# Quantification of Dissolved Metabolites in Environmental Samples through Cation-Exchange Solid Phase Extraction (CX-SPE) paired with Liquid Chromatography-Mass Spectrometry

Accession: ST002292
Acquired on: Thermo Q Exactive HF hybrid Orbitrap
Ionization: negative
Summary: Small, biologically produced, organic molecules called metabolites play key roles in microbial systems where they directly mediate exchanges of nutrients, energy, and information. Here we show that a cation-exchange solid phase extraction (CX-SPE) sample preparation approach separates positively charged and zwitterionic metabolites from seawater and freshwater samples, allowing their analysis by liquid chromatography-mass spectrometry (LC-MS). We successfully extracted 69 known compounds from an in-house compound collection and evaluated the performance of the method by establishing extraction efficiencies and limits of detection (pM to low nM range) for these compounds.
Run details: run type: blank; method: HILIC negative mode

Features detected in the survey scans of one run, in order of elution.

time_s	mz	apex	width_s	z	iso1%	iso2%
24	158.072	9.4e4	12	-	-	-
24	191.057	6.9e4	17	-	-	-
24	187.073	6.7e4	11	-	-	-
24	199.062	6.5e4	11	-	-	-
24	147.056	5.4e4	16	-	-	-
24	228.932	5.4e4	23	-	-	-
24	192.089	5.0e4	24	-	-	-
24	182.047	5.0e4	10	-	-	-
24	61.010	4.9e4	21	-	-	-
24	254.104	4.1e4	9	-	-	-
24	114.055	3.5e4	14	-	-	-
24	292.192	3.5e4	10	-	-	-
25	131.043	4.6e4	10	-	-	-
25	210.932	3.5e4	10	-	-	-
26	312.012	9.0e4	81	-	-	-
27	100.039	2.2e5	120	-	-	-
27	207.050	3.9e4	40	-	-	-
28	103.028	5.4e4	26	-	-	-
28	226.073	4.0e4	14	-	-	-
28	231.100	3.8e4	8	-	-	-
28	136.862	3.8e4	8	-	-	-
28	179.093	3.7e4	27	-	-	-
28	195.067	3.5e4	9	-	-	-
29	144.975	5.4e4	73	-	-	-
29	126.904	3.4e4	30	-	-	-
30	136.891	6.0e4	20	-	-	-
30	205.051	3.8e4	12	-	-	-
30	379.139	3.7e4	33	-	-	-
31	109.051	8.6e4	27	-	-	-
31	162.959	7.7e4	80	-	-	-
31	76.003	5.9e4	23	-	-	-
32	152.082	3.4e4	17	-	-	-
33	119.946	3.5e4	11	-	-	-
34	386.183	4.3e4	17	-	-	-
35	227.593	4.5e4	4	-	-	-
36	265.148	7.8e4	25	-	-	-
36	78.973	3.4e4	8	-	-	-
37	257.116	4.2e4	15	-	-	-
39	178.054	4.2e4	36	-	-	-
39	421.170	4.0e4	53	-	-	-
39	114.055	3.7e4	9	-	-	-
41	93.028	5.2e4	20	-	-	-
41	180.077	5.1e4	6	-	-	-
41	217.084	4.9e4	5	-	-	-
42	227.583	4.4e4	6	-	-	-
46	169.833	3.8e4	24	-	-	-
47	297.154	8.1e4	51	-	-	-
47	225.077	4.0e4	41	-	-	-
48	225.089	1.3e5	16	-	-	-
48	61.998	8.1e4	5	-	-	-
48	117.045	6.6e4	26	-	-	-
48	100.960	5.9e4	33	-	-	-
48	160.070	5.4e4	17	-	-	-
48	172.051	5.4e4	15	-	-	-
48	192.089	4.7e4	16	-	-	-
48	170.082	4.6e4	47	-	-	-
48	126.066	4.3e4	25	-	-	-
48	145.983	4.2e4	42	-	-	-
48	107.060	4.0e4	24	-	-	-
48	207.088	3.7e4	13	-	-	-
48	139.062	3.6e4	22	-	-	-
49	233.155	6.1e4	25	-	-	-
49	136.991	5.5e4	15	-	-	-
49	93.019	5.5e4	8	-	-	-
49	240.101	4.2e4	16	-	-	-
49	129.045	3.9e4	13	-	-	-
49	61.003	7.9e4	32	-	-	-
49	158.054	3.6e4	21	-	-	-
50	61.027	8.2e4	32	-	-	-
50	255.100	6.9e4	12	-	-	-
50	171.102	5.4e4	83	-	-	-
50	251.105	5.2e4	30	-	-	-
50	214.109	4.9e4	14	-	-	-
50	240.089	4.8e4	13	-	-	-
50	126.904	3.9e4	7	-	-	-
50	91.039	3.9e4	55	-	-	-
51	237.090	7.2e4	15	-	-	-
51	184.109	7.0e4	83	-	-	-
51	239.113	4.9e4	82	-	-	-
51	231.100	4.5e4	18	-	-	-
51	215.083	3.8e4	12	-	-	-
51	228.205	3.8e4	8	-	-	-
51	258.921	3.5e4	19	-	-	-
52	129.091	8.7e4	85	-	-	-
52	212.016	6.1e4	16	-	-	-
52	61.010	4.8e4	42	-	-	-
52	143.070	4.4e4	84	-	-	-
54	212.019	8.0e4	40	-	-	-
54	129.055	6.6e4	8	-	-	-
54	269.104	3.9e4	40	-	-	-
55	266.116	4.4e4	15	-	-	-
55	96.044	4.1e4	41	-	-	-
55	203.057	3.6e4	8	-	-	-
55	211.912	3.4e4	10	-	-	-
56	146.072	2.5e5	10	-	-	-
56	162.078	2.5e5	14	-	-	-
56	173.083	2.3e5	20	-	-	-
56	116.024	1.9e5	15	-	-	-
56	119.061	1.6e5	8	-	-	-
56	89.013	1.5e5	15	-	-	-
56	160.051	1.4e5	14	-	-	-
56	183.067	1.2e5	20	-	-	-
56	94.040	1.1e5	10	-	-	-
56	158.072	1.0e5	11	-	-	-
56	204.089	1.0e5	14	-	-	-
56	115.029	1.0e5	5	-	-	-
56	110.043	9.7e4	10	-	-	-
56	228.089	9.0e4	7	-	-	-
56	230.105	8.8e4	6	-	-	-
56	122.071	8.7e4	12	-	-	-
56	135.030	8.5e4	8	-	-	-
56	187.073	7.9e4	13	-	-	-
56	243.100	7.6e4	6	-	-	-
56	146.046	6.8e4	8	-	-	-
56	200.057	6.3e4	25	-	-	-
56	176.057	6.0e4	13	-	-	-
56	189.089	5.6e4	17	-	-	-
56	158.035	5.5e4	20	-	-	-
56	126.030	5.2e4	23	-	-	-
56	137.071	5.2e4	32	-	-	-
56	215.105	5.0e4	39	-	-	-
56	113.060	4.8e4	70	-	-	-
56	226.073	4.6e4	15	-	-	-
56	93.020	4.5e4	13	-	-	-
56	215.068	4.3e4	31	-	-	-
56	97.003	4.0e4	25	-	-	-
56	176.046	3.8e4	13	-	-	-
57	96.056	2.8e5	19	-	-	-
57	177.078	2.8e5	16	-	-	-
57	108.056	2.7e5	15	-	-	-
57	198.078	2.5e5	14	-	-	-
57	172.062	2.4e5	14	-	-	-
57	149.046	2.2e5	14	-	-	-
57	135.067	2.2e5	24	-	-	-
57	123.067	2.0e5	11	-	-	-
57	108.019	1.9e5	14	-	-	-
57	134.071	1.7e5	16	-	-	-
57	216.089	1.6e5	6	-	-	-
57	69.008	1.5e5	17	-	-	-
57	158.046	1.4e5	5	-	-	-
57	148.062	1.3e5	7	-	-	-
57	161.046	1.3e5	8	-	-	-
57	201.078	1.3e5	13	-	-	-
57	104.024	1.2e5	10	-	-	-
57	156.056	1.1e5	7	-	-	-
57	188.057	9.8e4	11	-	-	-
57	109.051	9.7e4	5	-	-	-
57	84.019	9.6e4	14	-	-	-
57	164.082	9.6e4	18	-	-	-
57	76.987	9.2e4	20	-	-	-
57	227.105	9.1e4	14	-	-	-
57	191.094	8.9e4	15	-	-	-
57	84.027	8.4e4	11	-	-	-
57	176.082	7.9e4	15	-	-	-
57	201.089	7.4e4	7	-	-	-
57	61.998	7.3e4	15	-	-	-
57	119.035	6.9e4	4	-	-	-
57	155.036	6.6e4	8	-	-	-
57	117.091	5.8e4	67	-	-	-
57	179.093	5.6e4	17	-	-	-
57	119.048	4.9e4	49	-	-	-
57	136.942	4.9e4	58	-	-	-
57	257.116	4.8e4	8	-	-	-
57	240.089	4.6e4	8	-	-	-
57	96.019	4.0e4	15	-	-	-
57	170.072	3.7e4	30	-	-	-
57	112.051	3.6e4	8	-	-	-
57	214.109	3.4e4	13	-	-	-
58	61.017	1.6e5	12	-	-	-
58	96.969	4.6e4	42	-	-	-
58	222.970	3.9e4	41	-	-	-
58	94.004	3.7e4	27	-	-	-
58	115.014	3.5e4	27	-	-	-
60	143.034	7.5e4	80	-	-	-
60	117.055	3.9e4	50	-	-	-
61	339.905	6.3e4	19	-	-	-
61	185.045	5.7e4	21	-	-	-
61	285.271	3.6e4	8	-	-	-
62	311.169	1.9e5	87	-	-	-
62	167.053	1.1e5	15	-	-	-
62	393.009	3.7e4	72	-	-	-
62	198.954	3.5e4	26	-	-	-
65	114.055	4.1e4	23	-	-	-
65	167.053	1.0e5	8	-	-	-
65	265.157	4.0e4	75	-	-	-
65	110.939	3.9e4	82	-	-	-
66	212.016	6.3e4	9	-	-	-
66	135.019	4.2e4	14	-	-	-
66	139.062	3.7e4	10	-	-	-
66	154.061	3.6e4	8	-	-	-
67	227.548	5.3e4	6	-	-	-
68	223.074	4.9e4	7	-	-	-
68	192.089	4.7e4	12	-	-	-
68	386.183	4.1e4	26	-	-	-
68	134.054	3.9e4	22	-	-	-
68	217.084	3.5e4	21	-	-	-
69	239.093	3.4e4	7	-	-	-
70	337.907	1.3e5	73	-	-	-
70	208.934	9.1e4	37	-	-	-
70	157.086	4.6e4	26	-	-	-
70	126.904	3.8e4	26	-	-	-
71	61.010	4.1e4	14	-	-	-
71	208.043	3.8e4	54	-	-	-
72	169.834	4.9e4	29	-	-	-
73	122.035	2.4e5	11	-	-	-
73	61.017	1.3e5	11	-	-	-
73	167.053	1.1e5	11	-	-	-
73	226.010	5.5e4	36	-	-	-
73	170.101	5.1e4	39	-	-	-
73	131.061	4.3e4	15	-	-	-
74	123.067	1.5e5	13	-	-	-
74	168.058	1.1e5	83	-	-	-
74	61.005	5.8e4	11	-	-	-
74	158.035	5.1e4	12	-	-	-
74	227.539	4.6e4	4	-	-	-
74	146.046	4.6e4	10	-	-	-
74	160.070	3.7e4	10	-	-	-
74	112.051	3.6e4	8	-	-	-
76	355.098	1.2e5	78	-	-	-
77	251.105	3.4e4	9	-	-	-
78	173.957	4.5e4	15	-	-	-
78	312.173	4.3e4	17	-	-	-
78	232.925	4.2e4	29	-	-	-
78	250.145	3.6e4	22	-	-	-
78	116.959	3.5e4	31	-	-	-
79	147.019	4.4e4	79	-	-	-
80	96.984	1.1e5	84	-	-	-
80	227.534	5.4e4	5	-	-	-
80	114.055	3.4e4	8	-	-	-
81	214.081	2.1e5	11	-	-	-
81	292.192	3.6e4	26	-	-	-
82	210.932	4.5e4	57	-	-	-
82	269.103	4.0e4	9	-	-	-
83	238.072	1.0e5	7	-	-	-
83	239.060	5.9e4	9	-	-	-
83	379.069	4.2e4	6	-	-	-
83	271.993	4.0e4	5	-	-	-
84	222.077	1.9e5	8	-	-	-
84	251.096	1.1e5	6	-	-	-
84	209.085	7.5e4	5	-	-	-
84	252.088	6.1e4	7	-	-	-
84	281.141	3.4e4	4	-	-	-
85	168.989	1.5e5	6	-	-	-
85	317.107	1.0e5	8	-	-	-
85	421.112	9.6e4	7	-	-	-
85	61.998	6.8e4	12	-	-	-
85	294.066	5.0e4	6	-	-	-
86	239.129	2.0e5	9	-	-	-
86	212.979	1.2e5	4	-	-	-
86	181.159	6.2e4	7	-	-	-
86	295.155	5.7e4	5	-	-	-
86	241.145	5.1e4	6	-	-	-
86	151.039	3.5e4	8	-	-	-
87	207.139	6.9e4	8	-	-	-
87	210.041	5.9e4	5	-	-	-
87	224.056	5.5e4	5	-	-	-
87	219.139	4.5e4	6	-	-	-
87	317.140	3.7e4	9	-	-	-
88	195.139	2.3e5	8	-	-	-
88	227.990	1.6e5	8	-	-	-
88	326.086	1.5e5	8	-	-	-
88	211.036	1.4e5	6	-	-	-
88	201.149	1.0e5	4	-	-	-
88	193.090	9.9e4	6	-	-	-
88	234.150	8.2e4	6	-	-	-
88	252.100	4.3e4	21	-	-	-
88	207.050	4.1e4	11	-	-	-
89	221.154	1.0e5	8	-	-	-
89	281.119	9.7e4	8	-	-	-
89	278.119	9.1e4	4	-	-	-
89	89.023	8.3e4	83	-	-	-
89	227.165	8.3e4	5	-	-	-
89	156.066	7.3e4	83	-	-	-
89	133.065	5.7e4	69	-	-	-
89	309.172	5.1e4	6	-	-	-
89	180.077	4.5e4	4	-	-	-
90	148.952	1.9e5	87	-	-	-
90	267.161	1.6e5	8	-	-	-
91	187.133	2.6e5	6	-	-	-
91	61.027	9.5e4	10	-	-	-
92	77.968	1.8e5	59	-	-	-
92	137.024	1.7e5	5	-	-	-
92	132.867	1.6e5	9	-	-	-
92	249.970	1.4e5	85	-	-	-
93	111.019	2.5e5	9	-	-	-
93	160.062	2.4e5	6	-	-	-
93	137.035	2.1e5	7	-	-	-
93	61.998	2.0e5	7	-	-	-
93	154.087	1.6e5	84	-	-	-
93	133.059	9.4e4	7	-	-	-
94	250.037	2.1e5	86	-	-	-
95	91.980	2.5e5	5	-	-	-
95	225.089	2.2e5	7	-	-	-
95	94.029	1.8e5	5	-	-	-
96	74.024	2.7e5	7	-	-	-
96	123.067	2.5e5	16	-	-	-
96	161.083	2.4e5	12	-	-	-
96	107.037	2.2e5	17	-	-	-
97	211.786	2.6e5	11	-	-	-
97	63.960	2.1e5	13	-	-	-
98	169.123	2.4e5	7	-	-	-
98	158.046	2.2e5	10	-	-	-
98	135.055	2.0e5	14	-	-	-
98	188.057	1.7e5	11	-	-	-
98	61.027	1.6e5	14	-	-	-
99	215.165	2.7e5	11	-	-	-
99	227.129	2.6e5	6	-	-	-
100	87.008	2.8e5	109	-	-	-
100	167.053	2.3e5	5	-	-	-
100	190.073	2.3e5	19	-	-	-
100	200.094	2.2e5	20	-	-	-
100	160.051	2.1e5	8	-	-	-
101	311.169	2.8e5	13	-	-	-
101	185.083	2.7e5	12	-	-	-
101	116.933	2.6e5	33	-	-	-
101	325.185	2.4e5	128	-	-	-
101	121.040	2.3e5	19	-	-	-
101	89.013	2.3e5	19	-	-	-
101	134.059	2.2e5	5	-	-	-
101	119.024	2.2e5	6	-	-	-
101	174.078	2.2e5	20	-	-	-
101	119.060	2.1e5	13	-	-	-
101	142.040	1.8e5	5	-	-	-
101	355.098	1.8e5	12	-	-	-
102	139.076	2.4e5	5	-	-	-
103	116.024	2.6e5	25	-	-	-
103	69.008	2.5e5	8	-	-	-
103	381.204	1.5e5	7	-	-	-
103	96.008	1.4e5	16	-	-	-
104	153.091	1.3e5	7	-	-	-
105	210.078	1.4e5	10	-	-	-
105	199.097	1.4e5	35	-	-	-
106	80.011	2.5e5	146	-	-	-
106	168.103	1.7e5	5	-	-	-
107	148.062	1.2e5	8	-	-	-
108	76.987	2.2e5	6	-	-	-
108	161.083	1.8e5	8	-	-	-
108	111.019	1.5e5	19	-	-	-
108	159.102	1.5e5	7	-	-	-
108	216.089	1.4e5	8	-	-	-
108	72.008	1.3e5	52	-	-	-
108	120.019	1.2e5	5	-	-	-
108	201.113	1.2e5	8	-	-	-
108	84.019	1.2e5	13	-	-	-
108	146.035	1.1e5	18	-	-	-
108	94.004	1.1e5	7	-	-	-
108	165.078	1.1e5	5	-	-	-
108	85.040	1.0e5	89	-	-	-
108	113.076	1.0e5	6	-	-	-
108	165.019	1.0e5	8	-	-	-
108	64.000	9.7e4	7	-	-	-
108	199.073	9.0e4	8	-	-	-
108	122.071	8.7e4	6	-	-	-
108	117.045	8.4e4	14	-	-	-
108	138.030	7.6e4	16	-	-	-
108	221.082	6.2e4	7	-	-	-
108	187.073	5.2e4	12	-	-	-
108	226.073	4.7e4	10	-	-	-
109	145.123	1.5e5	7	-	-	-
109	176.082	7.7e4	13	-	-	-
109	196.171	7.3e4	8	-	-	-
109	173.957	6.1e4	6	-	-	-
109	170.118	5.8e4	8	-	-	-
109	191.035	5.4e4	5	-	-	-
109	167.071	4.7e4	12	-	-	-
109	208.043	3.5e4	5	-	-	-
109	167.053	1.0e5	7	-	-	-
109	245.140	9.7e4	8	-	-	-
109	237.089	6.9e4	11	-	-	-
109	227.499	6.8e4	7	-	-	-
109	227.105	6.2e4	5	-	-	-
109	251.105	5.0e4	11	-	-	-
109	225.023	4.8e4	4	-	-	-
109	420.171	3.9e4	5	-	-	-
110	170.027	2.0e5	14	-	-	-
110	146.060	1.4e5	6	-	-	-
110	196.064	8.4e4	26	-	-	-
110	297.154	7.3e4	35	-	-	-
110	175.098	6.0e4	7	-	-	-
110	117.928	4.6e4	12	-	-	-
111	190.050	1.5e5	7	-	-	-
111	118.029	1.1e5	7	-	-	-
111	162.030	3.4e4	8	-	-	-
112	180.030	7.6e4	10	-	-	-
112	207.012	5.6e4	5	-	-	-
112	137.071	4.7e4	14	-	-	-
112	151.051	4.3e4	12	-	-	-
112	111.008	3.6e4	8	-	-	-
113	227.002	1.7e5	10	-	-	-
113	165.030	1.5e5	7	-	-	-
113	232.968	1.4e5	7	-	-	-
113	185.027	8.9e4	7	-	-	-
113	234.965	5.8e4	4	-	-	-
113	101.035	5.3e4	8	-	-	-
113	326.188	4.3e4	9	-	-	-
113	225.008	4.0e4	6	-	-	-
113	214.145	3.7e4	8	-	-	-
113	111.081	3.7e4	5	-	-	-
114	185.064	1.9e5	6	-	-	-
114	260.130	4.8e4	21	-	-	-
